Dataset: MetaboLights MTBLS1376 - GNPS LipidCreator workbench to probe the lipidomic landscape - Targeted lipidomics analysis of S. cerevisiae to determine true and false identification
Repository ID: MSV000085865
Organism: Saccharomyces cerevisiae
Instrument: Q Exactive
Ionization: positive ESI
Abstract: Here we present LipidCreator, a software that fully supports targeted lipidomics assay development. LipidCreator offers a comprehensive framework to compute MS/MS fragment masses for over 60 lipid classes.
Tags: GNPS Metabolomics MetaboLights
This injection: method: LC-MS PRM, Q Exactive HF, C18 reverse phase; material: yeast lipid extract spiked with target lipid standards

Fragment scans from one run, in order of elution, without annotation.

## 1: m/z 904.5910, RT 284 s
{63.9608   3%, 64.9680   3%, 97.9063   3%, 116.1329   3%, 132.9485   3%, 204.9488   3%, 260.2094   4%, 260.9961   3%, 385.8364   3%, 414.8035   30%, 415.9671   3%, 420.0582   3%, 512.7803   100%, 712.8271   3%, 712.8873   11%, 787.1515   3%, 840.0128   3%}

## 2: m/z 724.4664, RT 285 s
{65.0277   4%, 184.0735   100%, 304.7980   4%, 528.7444   5%, 647.4475   5%, 690.4708   24%, 698.4008   4%, 713.2650   7%}

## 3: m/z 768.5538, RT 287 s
{63.0173   3%, 70.0574   3%, 211.9683   100%, 353.1292   3%, 376.8486   25%, 394.8581   4%, 474.8260   21%, 548.9040   4%, 642.6713   3%}

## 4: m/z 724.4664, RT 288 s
{51.0542   5%, 184.0734   100%, 222.2513   5%, 258.8323   5%, 322.7734   6%, 416.2134   6%, 528.7464   7%, 679.5150   7%, 690.4699   22%, 713.0184   11%}

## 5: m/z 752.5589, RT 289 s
{109.0548   4%, 124.0187   4%, 125.8268   5%, 162.1549   5%, 166.9464   5%, 211.9596   33%, 211.9722   100%, 240.2965   5%, 262.9069   86%, 360.8836   66%, 405.7778   6%, 458.7663   29%, 469.7241   5%, 520.2183   5%, 545.2924   5%, 556.7417   8%}

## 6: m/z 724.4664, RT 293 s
{61.0185   4%, 62.9550   6%, 97.0272   4%, 130.8602   4%, 184.0735   62%, 211.9582   32%, 211.9709   100%, 296.2248   5%, 309.2006   4%, 391.4755   5%, 521.9451   4%, 528.7449   10%, 551.3561   5%, 690.4671   8%}

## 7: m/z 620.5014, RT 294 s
{65.0346   7%, 71.0010   6%, 97.9523   6%, 144.8736   6%, 146.8360   7%, 254.1302   6%, 259.1047   5%, 385.4256   5%, 406.7482   47%, 424.7588   100%, 442.7694   13%}

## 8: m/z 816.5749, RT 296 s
{64.9897   3%, 84.9850   4%, 110.9404   5%, 114.8507   4%, 211.9570   19%, 211.9695   100%, 259.9911   4%, 424.7586   9%, 479.5603   4%, 522.7367   32%, 540.7444   7%}

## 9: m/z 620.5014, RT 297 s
{60.9025   6%, 104.0306   6%, 135.9912   6%, 184.0729   8%, 217.0509   6%, 319.7834   6%, 406.7482   57%, 424.7584   100%, 442.7687   12%, 449.0781   7%, 519.6161   7%, 545.6021   7%}

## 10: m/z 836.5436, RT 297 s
{72.0336   4%, 126.8942   4%, 133.1205   4%, 211.9592   30%, 211.9719   100%, 403.2406   4%}

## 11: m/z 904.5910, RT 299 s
{64.9998   3%, 69.0942   3%, 244.9583   3%, 256.0733   3%, 307.0213   3%, 367.1105   3%, 402.7874   3%, 414.8021   31%, 422.2440   3%, 512.7804   100%, 712.7297   12%}

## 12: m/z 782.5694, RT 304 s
{55.9671   5%, 58.0498   5%, 62.0341   5%, 62.9965   6%, 70.0443   5%, 91.9272   5%, 211.9620   100%, 211.9749   47%, 253.9105   6%, 390.8249   11%, 468.3456   6%, 505.3855   6%, 621.4313   6%}

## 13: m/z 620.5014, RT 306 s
{64.8961   7%, 96.9531   6%, 169.8058   6%, 184.0735   29%, 337.6731   8%, 373.7278   5%, 374.1203   6%, 375.3154   6%, 398.9218   7%, 406.7477   47%, 424.7341   7%, 424.7592   100%, 442.7717   8%, 527.7100   6%}

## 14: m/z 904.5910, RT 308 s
{64.9368   4%, 64.9386   3%, 65.0069   3%, 65.0135   3%, 112.0384   3%, 172.8122   3%, 197.1368   3%, 324.0218   3%, 330.2539   3%, 414.8040   43%, 472.0486   3%, 512.7795   100%, 712.8461   7%, 776.1537   4%, 807.2680   3%, 884.0331   4%}

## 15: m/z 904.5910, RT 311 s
{71.0751   4%, 75.0848   3%, 130.1143   3%, 136.9868   3%, 191.8555   4%, 259.3170   4%, 414.8038   34%, 453.1074   4%, 512.7804   100%, 679.4189   4%, 712.5946   14%}

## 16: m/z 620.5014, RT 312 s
{58.0855   5%, 63.0099   4%, 71.9292   4%, 73.0690   4%, 173.1802   4%, 184.0739   7%, 204.7727   5%, 211.9559   27%, 211.9687   100%, 329.6646   4%, 406.7485   27%, 424.7581   50%, 442.7681   5%, 558.3741   4%, 594.7789   4%}

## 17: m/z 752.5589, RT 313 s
{62.9464   4%, 94.8855   4%, 94.9055   3%, 101.0422   3%, 211.9659   100%, 242.2812   4%, 246.7984   4%, 253.2973   3%, 262.9071   61%, 272.2228   3%, 360.8841   42%, 448.0330   4%, 458.7676   20%, 556.7437   16%}

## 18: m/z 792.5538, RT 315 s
{57.9906   5%, 58.9042   5%, 105.9287   6%, 184.0732   10%, 186.8214   5%, 211.9606   100%, 211.9734   57%, 243.0414   5%, 275.0536   6%, 383.3217   6%, 575.9402   6%}

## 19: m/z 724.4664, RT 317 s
{54.9788   5%, 211.9611   100%, 211.9741   48%, 314.7354   5%, 318.3115   5%, 376.9009   6%, 528.7410   7%, 543.0474   5%, 552.7555   6%}

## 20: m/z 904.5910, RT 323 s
{64.9077   4%, 76.9550   4%, 133.9703   5%, 144.0935   4%, 183.0172   4%, 414.8022   55%, 512.7800   100%, 610.6644   4%, 656.8068   4%, 664.0145   5%, 687.4899   4%, 712.6854   14%}

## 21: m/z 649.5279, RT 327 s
{55.9224   6%, 102.0327   6%, 184.0732   42%, 211.9595   100%, 211.9725   74%, 232.1857   7%, 347.1897   7%, 408.1872   7%, 427.7223   6%, 494.3918   14%, 509.8571   6%, 623.9363   8%, 633.4726   6%}

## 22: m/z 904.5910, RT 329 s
{80.9267   3%, 103.9088   3%, 121.1028   3%, 124.1650   3%, 167.9913   2%, 184.0735   4%, 187.0070   3%, 211.9594   43%, 211.9723   41%, 249.1589   3%, 286.8037   3%, 380.3417   3%, 414.8024   32%, 512.7794   100%, 566.5836   3%, 667.5053   4%}

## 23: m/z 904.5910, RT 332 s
{64.8957   4%, 76.9904   3%, 170.1927   3%, 212.1922   3%, 233.1281   3%, 310.9037   3%, 312.9684   2%, 414.8039   29%, 420.8448   3%, 496.3263   3%, 512.7798   100%, 515.7603   3%, 712.8613   12%, 745.7140   3%}

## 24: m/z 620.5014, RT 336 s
{62.9105   7%, 62.9255   9%, 71.0725   6%, 73.0288   8%, 129.9701   6%, 148.9936   7%, 184.0731   8%, 211.9583   100%, 211.9712   67%, 406.7480   36%, 424.7573   57%, 613.6566   6%}

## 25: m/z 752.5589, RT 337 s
{62.9648   4%, 71.9904   4%, 128.1496   5%, 206.9098   4%, 211.9603   100%, 211.9729   14%, 222.1130   4%, 236.1779   4%, 262.9071   67%, 284.3428   4%, 346.2416   4%, 360.8841   58%, 458.7671   29%, 556.7458   31%, 701.2209   4%}

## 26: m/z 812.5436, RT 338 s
{62.9753   4%, 71.0322   5%, 76.0855   4%, 84.9884   4%, 107.0959   4%, 159.1340   5%, 163.0356   4%, 188.9839   4%, 211.9569   36%, 211.9697   100%, 418.0330   5%, 518.7880   19%, 576.2623   5%, 590.2351   5%}

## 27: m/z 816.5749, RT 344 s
{62.9233   4%, 108.9374   3%, 211.9631   100%, 291.8795   4%, 503.9989   4%, 522.7359   19%, 562.2712   4%, 578.9076   3%, 721.2047   4%}

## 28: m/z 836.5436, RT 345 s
{85.0875   7%, 115.8577   6%, 144.1236   5%, 147.1722   5%, 153.0208   5%, 211.9580   100%, 211.9710   73%, 249.1280   6%, 302.1610   9%, 352.2441   7%, 406.6651   7%, 513.1876   7%}

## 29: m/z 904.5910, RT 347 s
{65.9958   3%, 66.9133   3%, 69.0217   4%, 72.9336   4%, 76.9708   3%, 91.9284   4%, 109.8903   4%, 171.0748   4%, 275.0790   4%, 289.6912   4%, 306.0008   3%, 380.3175   3%, 414.8034   43%, 478.4234   4%, 512.7797   100%, 712.7071   13%}

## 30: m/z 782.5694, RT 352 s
{62.9053   7%, 62.9483   6%, 97.9401   5%, 107.1400   6%, 123.9390   5%, 164.8139   6%, 211.9599   100%, 211.9728   47%, 275.6942   6%, 357.6826   6%, 364.9276   6%, 390.8270   6%, 688.8913   6%}
